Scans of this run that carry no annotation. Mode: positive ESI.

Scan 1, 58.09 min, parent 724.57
524.1171 = 100; 523.1135 = 53; 506.1060 = 36; 505.1046 = 13; 341.2434 = 7; 706.1104 = 7
385.2672 = 7; 562.1238 = 6; 679.1255 = 6; 679.4143 = 6; 706.1978 = 5; 423.3206 = 5
541.3540 = 5; 683.7047 = 4

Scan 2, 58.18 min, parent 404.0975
371.2445 = 100; 359.0598 = 31; 372.2469 = 29; 386.0840 = 24; 385.0824 = 22; 120.0237 = 18
339.2174 = 14; 370.2412 = 11; 358.0565 = 11; 369.2373 = 6; 352.3735 = 4; 362.2364 = 4

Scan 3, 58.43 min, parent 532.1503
439.0923 = 100; 496.0663 = 32; 514.1394 = 25; 487.0914 = 8; 514.0749 = 7; 425.1130 = 6

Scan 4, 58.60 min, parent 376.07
349.0817 = 100; 331.0714 = 20; 321.0507 = 15

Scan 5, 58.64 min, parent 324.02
305.0276 = 100; 295.0238 = 79; 324.0221 = 61; 251.0340 = 59; 306.0297 = 7; 223.0390 = 6
296.0272 = 5

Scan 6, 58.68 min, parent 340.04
276.7277 = 100; 331.2541 = 63; 210.1489 = 32; 277.2294 = 26; 227.1755 = 25; 331.7556 = 20
228.1594 = 5; 267.7226 = 5; 209.1649 = 4

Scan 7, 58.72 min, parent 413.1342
395.0670 = 100; 396.0692 = 82; 396.1277 = 30; 306.0758 = 18; 369.0787 = 17; 386.0678 = 15
175.0027 = 10; 367.0901 = 9; 397.0715 = 8; 120.0237 = 7; 304.0235 = 7; 341.0923 = 6
323.0818 = 6; 305.1160 = 6

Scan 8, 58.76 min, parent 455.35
436.3365 = 100; 437.3393 = 46; 210.1683 = 20; 209.1650 = 19; 337.2317 = 16; 336.2281 = 6
227.1948 = 6; 226.1915 = 6; 427.0563 = 6; 374.0085 = 6; 427.0924 = 5; 418.3260 = 5
210.1489 = 5

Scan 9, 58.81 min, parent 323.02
304.0240 = 100; 305.0275 = 20; 323.0186 = 18; 295.0238 = 15; 251.0339 = 11

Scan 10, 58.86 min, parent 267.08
253.0649 = 100; 244.0596 = 42; 245.0579 = 16; 187.9768 = 5; 120.0236 = 5; 185.9786 = 4
179.0471 = 4

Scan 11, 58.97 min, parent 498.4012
391.7432 = 100; 480.1304 = 61; 480.1035 = 55; 481.1020 = 38; 470.0398 = 32; 453.3435 = 12
291.1940 = 11; 216.1227 = 10; 480.9839 = 9; 297.0396 = 7; 184.0754 = 7; 452.0318 = 6
159.0919 = 5; 405.0784 = 5

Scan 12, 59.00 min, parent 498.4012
391.7439 = 100; 392.2458 = 39; 481.1051 = 20; 216.1231 = 12; 392.7469 = 9; 482.7859 = 7
480.9860 = 6; 291.1937 = 6; 481.1344 = 6; 454.9773 = 6; 482.1068 = 5; 471.0405 = 4

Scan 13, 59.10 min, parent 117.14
100.1121 = 100; 107.9728 = 6; 54.9881 = 5; 65.9011 = 5; 114.8606 = 5; 90.1241 = 5

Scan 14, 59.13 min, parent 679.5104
661.5055 = 100; 679.5153 = 59; 662.5088 = 40; 435.3360 = 28; 452.3626 = 18; 336.2303 = 15
562.3995 = 11; 643.4953 = 11; 436.3199 = 9; 326.2824 = 9; 209.1663 = 7; 453.3458 = 6
663.5128 = 5; 569.4785 = 5

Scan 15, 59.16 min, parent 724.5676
524.1179 = 100; 523.1136 = 73; 506.1074 = 39; 505.1040 = 30; 365.0070 = 5; 350.0667 = 5
683.7574 = 5; 304.0175 = 5; 571.5201 = 4; 381.2442 = 4; 680.2088 = 4

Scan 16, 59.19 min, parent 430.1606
385.1030 = 100; 402.0616 = 23; 412.0457 = 20; 368.0760 = 16; 413.0510 = 6; 412.1314 = 5
403.0647 = 5; 384.0501 = 5; 342.0185 = 4

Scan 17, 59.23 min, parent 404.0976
371.2446 = 100; 359.0594 = 78; 386.0683 = 35; 372.2469 = 26; 385.0820 = 22; 339.2184 = 15
370.2420 = 13; 341.1948 = 11; 358.0558 = 9; 369.2404 = 9; 285.2071 = 7; 367.8947 = 6
100.9060 = 6; 262.9917 = 6

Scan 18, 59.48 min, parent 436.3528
336.2281 = 100; 226.1914 = 51; 337.2315 = 50; 417.3224 = 33; 209.1649 = 25; 418.3255 = 24
210.1489 = 19; 227.1949 = 15; 210.1683 = 7; 335.2442 = 6; 211.1521 = 5; 228.1594 = 4

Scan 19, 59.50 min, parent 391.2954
374.2885 = 100; 373.2851 = 96; 264.2324 = 10

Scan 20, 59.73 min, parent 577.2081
532.1505 = 100; 523.1138 = 37; 532.0870 = 33; 559.1362 = 26; 377.1130 = 21; 476.8192 = 16
476.3165 = 15; 559.0720 = 12; 375.7666 = 11; 425.7747 = 9; 201.1027 = 9; 431.0872 = 9
526.3259 = 6; 376.2674 = 6

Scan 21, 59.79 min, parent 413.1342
395.0664 = 100; 396.0690 = 59; 396.1273 = 42; 306.0761 = 32; 369.0792 = 24; 386.0673 = 9
175.0025 = 8; 305.1159 = 7; 378.1163 = 7; 341.0922 = 7; 324.0858 = 6; 323.0810 = 5
385.0818 = 5; 385.1656 = 4

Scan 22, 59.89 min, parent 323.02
304.0240 = 100; 305.0275 = 21; 323.0186 = 12; 295.0237 = 11; 251.0339 = 9

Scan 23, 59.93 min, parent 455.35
436.3365 = 100; 437.3392 = 76; 210.1682 = 21; 209.1650 = 21; 337.2316 = 19; 226.1915 = 7
227.1949 = 6; 336.2281 = 6; 427.0925 = 6; 418.3261 = 6; 211.1522 = 4; 427.0557 = 4
210.1489 = 4; 435.3330 = 4

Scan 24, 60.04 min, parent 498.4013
391.7453 = 100; 481.1049 = 33; 453.3454 = 29; 480.1308 = 25; 453.1469 = 17; 470.0439 = 15
480.9879 = 13; 216.1234 = 10; 479.9958 = 7; 409.0259 = 6; 436.4597 = 5; 320.8095 = 5
434.1634 = 4; 299.9151 = 4

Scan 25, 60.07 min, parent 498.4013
391.7436 = 100; 392.2453 = 41; 481.1031 = 39; 216.1233 = 20; 482.1065 = 18; 455.0286 = 14
432.7803 = 14; 392.7478 = 11; 355.2235 = 8; 409.9711 = 8; 291.1950 = 7; 471.0782 = 7
268.0302 = 7; 280.1411 = 6

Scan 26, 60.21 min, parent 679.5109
661.5065 = 100; 679.5162 = 76; 662.5097 = 41; 435.3365 = 31; 452.3632 = 20; 336.2308 = 17
562.4002 = 12; 643.4962 = 11; 326.2828 = 10; 436.3206 = 10; 209.1666 = 8; 453.3464 = 7
663.5136 = 6; 569.4793 = 5

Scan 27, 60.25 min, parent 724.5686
524.1169 = 100; 523.1137 = 48; 506.1054 = 36; 350.0659 = 28; 505.1014 = 14; 679.1187 = 7
304.0237 = 6; 705.8357 = 6; 351.0712 = 6; 719.9993 = 5; 653.1153 = 5; 322.0309 = 4

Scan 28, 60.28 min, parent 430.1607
385.1030 = 100; 402.0612 = 12; 368.0767 = 11; 412.0445 = 10; 413.0523 = 6; 311.2939 = 5

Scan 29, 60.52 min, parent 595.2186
550.1609 = 100; 502.1033 = 42; 505.1033 = 29; 517.0272 = 11; 577.1517 = 11; 350.0656 = 5

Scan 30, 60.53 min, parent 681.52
662.5049 = 100; 663.5081 = 27; 436.3370 = 23; 681.5182 = 15; 435.3336 = 13; 336.2285 = 7
337.2318 = 7; 453.3639 = 6; 644.4945 = 6; 209.1652 = 5; 563.3998 = 5

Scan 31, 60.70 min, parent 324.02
305.0275 = 100; 295.0236 = 51; 251.0339 = 36; 306.0294 = 25; 278.0449 = 19; 306.0760 = 17
296.0270 = 16; 324.0217 = 13; 252.0372 = 10; 279.0287 = 7; 296.0555 = 5; 213.0546 = 5

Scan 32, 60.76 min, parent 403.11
358.0557 = 100; 370.2419 = 63; 371.2443 = 46; 385.0816 = 13; 338.2157 = 10; 339.2180 = 8
369.2379 = 6; 384.2573 = 4

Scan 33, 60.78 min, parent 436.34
336.2281 = 100; 226.1914 = 51; 337.2315 = 51; 417.3224 = 31; 209.1649 = 25; 418.3255 = 25
210.1489 = 20; 227.1949 = 14; 210.1682 = 7; 211.1522 = 5; 335.2444 = 5; 228.1594 = 4

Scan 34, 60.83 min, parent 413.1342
369.0798 = 100; 306.0761 = 88; 396.1271 = 56; 395.0663 = 46; 396.0692 = 38; 368.0764 = 14
324.0867 = 8; 378.1173 = 7; 305.1161 = 5; 397.0728 = 4

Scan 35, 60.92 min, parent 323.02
304.0240 = 100; 305.0274 = 24; 295.0237 = 15; 323.0186 = 15; 251.0339 = 11

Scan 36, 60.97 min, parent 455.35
436.3365 = 100; 437.3393 = 66; 210.1682 = 21; 209.1650 = 21; 337.2316 = 18; 336.2281 = 7
227.1948 = 7; 226.1914 = 6; 418.3258 = 5; 338.2343 = 5; 427.0927 = 4; 427.0563 = 4
211.1522 = 4

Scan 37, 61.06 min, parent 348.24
321.0506 = 100; 303.0400 = 26; 331.0711 = 20

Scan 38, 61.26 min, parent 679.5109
661.5054 = 100; 662.5088 = 35; 679.5154 = 32; 435.3360 = 24; 452.3626 = 15; 336.2303 = 13
562.3996 = 10; 643.4951 = 9; 326.2824 = 8; 436.3198 = 7; 209.1663 = 7; 453.3461 = 5
569.4785 = 4; 552.4518 = 4

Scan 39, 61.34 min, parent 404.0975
371.2446 = 100; 359.0593 = 94; 372.2478 = 20; 339.2183 = 17; 385.0811 = 17; 386.0854 = 14
386.0659 = 13; 370.2412 = 12; 344.2790 = 11; 358.0552 = 11; 341.1961 = 9; 397.9228 = 7
277.1540 = 7; 369.0770 = 7

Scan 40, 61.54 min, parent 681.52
662.5049 = 100; 663.5082 = 29; 436.3370 = 27; 435.3336 = 13; 337.2318 = 8; 336.2285 = 7
453.3639 = 6; 209.1651 = 6; 644.4948 = 5; 681.5184 = 5; 563.3999 = 5; 454.3467 = 4

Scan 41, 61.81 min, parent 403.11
358.0557 = 100; 370.2419 = 62; 371.2442 = 47; 385.0820 = 13; 339.2182 = 11; 338.2155 = 10
369.2380 = 6

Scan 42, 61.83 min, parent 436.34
336.2281 = 100; 337.2316 = 73; 226.1914 = 57; 418.3257 = 32; 417.3223 = 30; 209.1649 = 26
210.1490 = 24; 227.1948 = 20; 211.1523 = 8; 210.1683 = 8; 228.1592 = 6; 335.2439 = 5
326.2803 = 4

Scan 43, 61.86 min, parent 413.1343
369.0801 = 100; 396.1275 = 44; 396.0696 = 27; 395.0663 = 12; 368.0765 = 12; 306.0762 = 10
378.1167 = 4

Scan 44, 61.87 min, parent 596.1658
551.1648 = 100; 517.0269 = 62; 506.1066 = 43; 503.1101 = 30; 563.3807 = 21; 569.0961 = 21
337.2116 = 20; 502.1018 = 14; 368.0758 = 13; 577.1479 = 13; 551.0051 = 13; 369.2402 = 12
577.3970 = 10; 290.1552 = 9

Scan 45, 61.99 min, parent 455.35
437.3394 = 100; 436.3366 = 70; 210.1683 = 17; 209.1650 = 16; 337.2317 = 14; 336.2284 = 6
435.3326 = 5; 227.1950 = 5; 226.1913 = 5; 338.2343 = 5; 211.1523 = 4; 210.1490 = 4

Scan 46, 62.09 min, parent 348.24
321.0506 = 100; 303.0400 = 27; 331.0712 = 20

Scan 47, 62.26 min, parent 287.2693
177.0676 = 100; 226.2167 = 98; 270.2428 = 26

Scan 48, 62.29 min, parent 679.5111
661.5056 = 100; 662.5092 = 26; 435.3361 = 21; 452.3628 = 13; 336.2304 = 12; 643.4952 = 9
562.3998 = 8; 679.5157 = 7; 326.2824 = 7; 436.3200 = 6; 209.1664 = 6; 453.3464 = 5
552.4518 = 4

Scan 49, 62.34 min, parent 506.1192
412.0453 = 100; 487.0926 = 50; 413.0490 = 40; 384.0502 = 32; 488.0962 = 31; 385.0548 = 10
461.1145 = 10; 412.1002 = 10; 396.1354 = 8; 488.9698 = 7; 398.0662 = 6; 489.0974 = 4
425.9417 = 4; 398.1504 = 4

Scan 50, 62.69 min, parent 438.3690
412.0945 = 100; 422.1136 = 82; 394.1399 = 69; 394.3144 = 34; 422.1714 = 33; 202.0500 = 21
424.0926 = 12; 394.0821 = 12; 412.0711 = 9; 377.1133 = 9; 366.0876 = 8; 395.0666 = 8
395.1255 = 8; 411.1036 = 7

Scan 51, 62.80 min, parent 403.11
358.0557 = 100; 371.2447 = 42; 370.2415 = 16; 385.0818 = 12; 339.2189 = 7

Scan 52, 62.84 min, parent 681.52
662.5049 = 100; 663.5080 = 30; 436.3369 = 28; 435.3335 = 15; 336.2284 = 8; 337.2318 = 7
453.3637 = 7; 644.4943 = 6; 209.1651 = 6; 563.3995 = 5; 454.3469 = 4; 681.5184 = 4

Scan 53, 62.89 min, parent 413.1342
369.0800 = 100; 396.1273 = 62; 396.0694 = 41; 395.0664 = 31; 306.0761 = 13; 368.0766 = 12
378.1166 = 9; 413.1325 = 8; 397.0718 = 6; 175.0025 = 4

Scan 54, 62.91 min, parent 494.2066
449.1487 = 100; 449.0974 = 57; 466.1008 = 13; 393.0864 = 10; 476.1246 = 9; 413.0715 = 6
304.0155 = 5; 466.0682 = 4

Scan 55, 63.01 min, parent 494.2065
477.1084 = 100; 468.0351 = 55; 477.0721 = 28; 467.0507 = 26; 450.0243 = 17; 450.0819 = 12
450.1528 = 9; 449.0404 = 9; 459.0991 = 7; 402.0622 = 4; 467.0869 = 4

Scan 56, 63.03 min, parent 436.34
336.2281 = 100; 337.2315 = 52; 226.1914 = 50; 417.3224 = 31; 418.3256 = 25; 209.1649 = 25
210.1489 = 22; 227.1948 = 17; 210.1683 = 7; 211.1522 = 6; 335.2442 = 5; 228.1594 = 5

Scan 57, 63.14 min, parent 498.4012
391.7450 = 100; 480.1298 = 34; 481.1043 = 28; 453.3456 = 22; 216.1241 = 13; 470.0422 = 12
284.6845 = 9; 480.9860 = 7; 453.1511 = 7; 480.0785 = 6; 409.0234 = 6; 291.1955 = 5
453.3076 = 4; 462.3832 = 4

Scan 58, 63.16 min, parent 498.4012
391.7447 = 100; 392.2467 = 50; 481.1049 = 26; 216.1244 = 18; 392.7476 = 13; 291.1947 = 12
482.1061 = 12; 455.0315 = 12; 481.3423 = 7; 159.0928 = 7; 432.7834 = 6; 323.0215 = 6
480.9855 = 5; 472.0946 = 5

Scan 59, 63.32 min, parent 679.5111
661.5059 = 100; 662.5092 = 33; 435.3362 = 23; 679.5159 = 23; 452.3629 = 14; 336.2305 = 12
562.4000 = 9; 643.4954 = 9; 436.3201 = 8; 326.2826 = 7; 209.1664 = 6; 453.3463 = 5
552.4522 = 4

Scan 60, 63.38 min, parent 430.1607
385.1032 = 100; 311.2946 = 26; 368.0767 = 14; 402.0608 = 10; 412.0454 = 8

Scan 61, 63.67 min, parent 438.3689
394.3146 = 100; 412.0945 = 90; 422.1136 = 73; 394.1400 = 40; 202.0499 = 20; 422.1711 = 16
394.0825 = 12; 366.0879 = 10; 412.0702 = 10; 393.3109 = 9; 395.0663 = 9; 413.0844 = 6
377.1128 = 5; 265.0605 = 5

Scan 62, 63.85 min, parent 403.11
358.0558 = 100; 388.1154 = 43; 371.2446 = 32; 373.0919 = 30; 370.2419 = 22; 385.0813 = 9
339.2171 = 6; 342.1100 = 5; 338.2151 = 5; 340.0452 = 4

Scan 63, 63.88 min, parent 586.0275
541.1243 = 100; 568.1168 = 49; 216.1230 = 36; 568.8797 = 34; 558.0952 = 27; 371.2182 = 17
506.9806 = 15; 385.0804 = 12; 523.1127 = 12; 504.9436 = 11; 477.0468 = 11; 302.1971 = 10
540.0883 = 9; 455.8151 = 7

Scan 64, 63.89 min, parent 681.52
662.5050 = 100; 663.5082 = 30; 436.3370 = 29; 435.3336 = 14; 336.2285 = 8; 337.2318 = 8
453.3639 = 7; 644.4945 = 6; 209.1652 = 5; 681.5184 = 5; 563.3998 = 5; 454.3467 = 4

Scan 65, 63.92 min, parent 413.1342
369.0799 = 100; 396.1272 = 50; 396.0692 = 41; 395.0663 = 33; 368.0765 = 13; 306.0760 = 9
378.1160 = 6; 413.1311 = 5

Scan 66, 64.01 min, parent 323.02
304.0241 = 100; 305.0275 = 23; 295.0238 = 13; 323.0187 = 11; 251.0340 = 10

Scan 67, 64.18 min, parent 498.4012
391.7444 = 100; 480.1286 = 28; 481.1050 = 27; 453.3458 = 21; 480.9880 = 14; 470.0432 = 11
409.0282 = 11; 216.1230 = 10; 326.0730 = 7; 425.1672 = 6; 292.3069 = 6; 491.7346 = 6
207.7836 = 6; 137.0947 = 5

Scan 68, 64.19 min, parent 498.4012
391.7439 = 100; 392.2454 = 38; 481.1024 = 26; 455.0317 = 19; 216.1238 = 16; 480.9853 = 13
284.6846 = 9; 291.1951 = 8; 392.7473 = 8; 165.1300 = 6; 483.8346 = 6; 258.7785 = 5
468.9403 = 5; 228.9354 = 5

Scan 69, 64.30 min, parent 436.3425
336.2282 = 100; 337.2316 = 66; 226.1915 = 54; 418.3256 = 32; 417.3224 = 29; 209.1650 = 23
210.1490 = 22; 227.1949 = 21; 391.3422 = 16; 210.1683 = 8; 211.1523 = 7; 335.2439 = 5

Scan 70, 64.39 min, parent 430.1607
385.1031 = 100; 311.2944 = 77; 402.0616 = 15; 368.0761 = 14; 412.0462 = 9; 413.0749 = 5
412.1288 = 4

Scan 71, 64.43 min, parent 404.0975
388.1151 = 100; 373.0918 = 45; 371.2444 = 34; 359.0591 = 33; 389.1186 = 22; 386.0653 = 10
374.0940 = 10; 372.2463 = 9; 385.0820 = 7; 386.0842 = 6; 342.1100 = 5; 358.0557 = 5

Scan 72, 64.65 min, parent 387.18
369.2383 = 100; 355.2228 = 31; 337.2122 = 25; 369.0800 = 22; 368.0768 = 8

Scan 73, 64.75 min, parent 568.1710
369.0795 = 100; 551.1641 = 76; 368.0764 = 71; 541.0652 = 61; 524.1163 = 54; 351.0692 = 49
350.0659 = 45; 506.1054 = 43; 476.1233 = 31; 201.1022 = 29; 343.3067 = 29; 489.9791 = 28
453.3422 = 28; 523.4205 = 26

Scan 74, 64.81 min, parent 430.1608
386.0871 = 100; 413.0766 = 74; 311.2944 = 29; 320.9191 = 10; 312.2977 = 7; 318.9220 = 7

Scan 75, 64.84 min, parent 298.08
289.0789 = 100; 108.0444 = 10; 175.0026 = 7; 288.0709 = 6; 93.0572 = 4

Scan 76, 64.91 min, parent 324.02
305.0276 = 100; 295.0238 = 72; 251.0340 = 53; 324.0221 = 28; 306.0295 = 17; 296.0273 = 13
252.0373 = 9; 306.0763 = 7; 223.0390 = 6; 278.0450 = 6; 279.0289 = 4

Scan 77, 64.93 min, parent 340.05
276.7277 = 100; 331.2541 = 62; 210.1490 = 26; 227.1755 = 18; 322.0346 = 9; 228.1595 = 5

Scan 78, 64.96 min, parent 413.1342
395.0663 = 100; 396.0692 = 78; 369.0799 = 69; 396.1275 = 66; 369.1696 = 37; 249.1122 = 28
306.0762 = 18; 386.0676 = 16; 368.0759 = 12; 175.0028 = 10; 378.1175 = 8; 341.0916 = 7
305.1163 = 7; 323.0817 = 7

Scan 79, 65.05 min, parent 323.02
304.0241 = 100; 305.0276 = 22; 295.0238 = 13; 323.0187 = 12; 251.0340 = 9

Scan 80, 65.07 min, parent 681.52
662.5052 = 100; 681.5186 = 26; 663.5085 = 25; 436.3372 = 21; 435.3338 = 11; 336.2286 = 6
337.2321 = 6; 453.3641 = 6; 644.4949 = 5; 563.4001 = 5; 209.1652 = 5

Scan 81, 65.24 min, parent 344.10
325.0983 = 100; 209.1657 = 52; 326.1020 = 29; 108.0448 = 23; 227.1763 = 22; 335.0932 = 15
325.2972 = 9; 298.0712 = 8; 210.1690 = 7; 326.2816 = 7; 265.0616 = 6; 234.0559 = 5
237.0668 = 4; 264.8806 = 4

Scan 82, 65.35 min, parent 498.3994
391.7434 = 100; 480.1280 = 43; 481.1024 = 23; 216.1228 = 13; 453.3437 = 13; 470.0404 = 12
291.1929 = 8; 432.7819 = 6; 405.0822 = 5; 480.0667 = 5; 480.9878 = 5; 404.7513 = 4

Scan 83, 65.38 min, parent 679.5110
661.5054 = 100; 435.3359 = 19; 662.5090 = 19; 452.3626 = 12; 336.2303 = 11; 643.4949 = 8
562.3997 = 7; 326.2824 = 6; 436.3198 = 6; 209.1663 = 5; 453.3463 = 5

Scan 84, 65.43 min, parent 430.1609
311.2945 = 100; 385.1031 = 64; 412.0458 = 24; 402.0620 = 17; 413.0529 = 8; 368.0771 = 7
384.0503 = 5; 411.0611 = 5; 403.0653 = 4

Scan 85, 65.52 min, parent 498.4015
391.7437 = 100; 481.1028 = 53; 392.2456 = 35; 216.1226 = 16; 480.9870 = 15; 482.0605 = 15
455.0309 = 11; 392.7470 = 8; 174.7876 = 7; 481.0652 = 7; 480.9021 = 6; 473.0468 = 6
220.7638 = 6; 217.7905 = 6

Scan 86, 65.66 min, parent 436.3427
336.2282 = 100; 226.1915 = 52; 337.2316 = 51; 417.3225 = 30; 209.1649 = 25; 418.3259 = 23
210.1489 = 19; 227.1949 = 14; 391.3424 = 6; 210.1683 = 6; 335.2441 = 6; 211.1523 = 5

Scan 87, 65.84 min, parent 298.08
289.0789 = 100; 108.0444 = 9

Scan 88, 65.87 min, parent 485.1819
467.0881 = 100; 467.0506 = 69; 468.1199 = 67; 440.1238 = 29; 439.0576 = 27; 467.3218 = 24
449.3116 = 14; 439.0224 = 14; 354.2384 = 12; 413.0918 = 11; 145.0766 = 10; 337.2137 = 9
414.0739 = 9; 209.0094 = 7

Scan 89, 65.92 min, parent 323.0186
323.0186 = 100; 295.0236 = 68; 305.0274 = 61; 251.0338 = 52; 223.0389 = 5

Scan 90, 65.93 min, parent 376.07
348.0768 = 100; 341.0291 = 76; 359.0397 = 41; 320.0818 = 13; 347.0663 = 12; 323.0184 = 12
247.0501 = 8; 296.8817 = 5; 331.0716 = 5; 376.0712 = 4

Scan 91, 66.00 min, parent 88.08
70.0651 = 100; 71.0492 = 19; 83.9508 = 7; 53.0063 = 7; 65.0880 = 6; 56.0519 = 5

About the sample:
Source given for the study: environmental samples
Instrument: LTQ Orbitrap Velos Pro
Health: hydraulic fracturing impacted
Microcosm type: biotic
Treatment: DBNPA biocide
Material: stream water
Setting: Laurel stream
Time: day 28
Data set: The impacts of the biocide 2-2-dibromo-3-nitrilopropionamide on microbial community structure and degradation potential in streams impacted by hydraulic fracturing activity
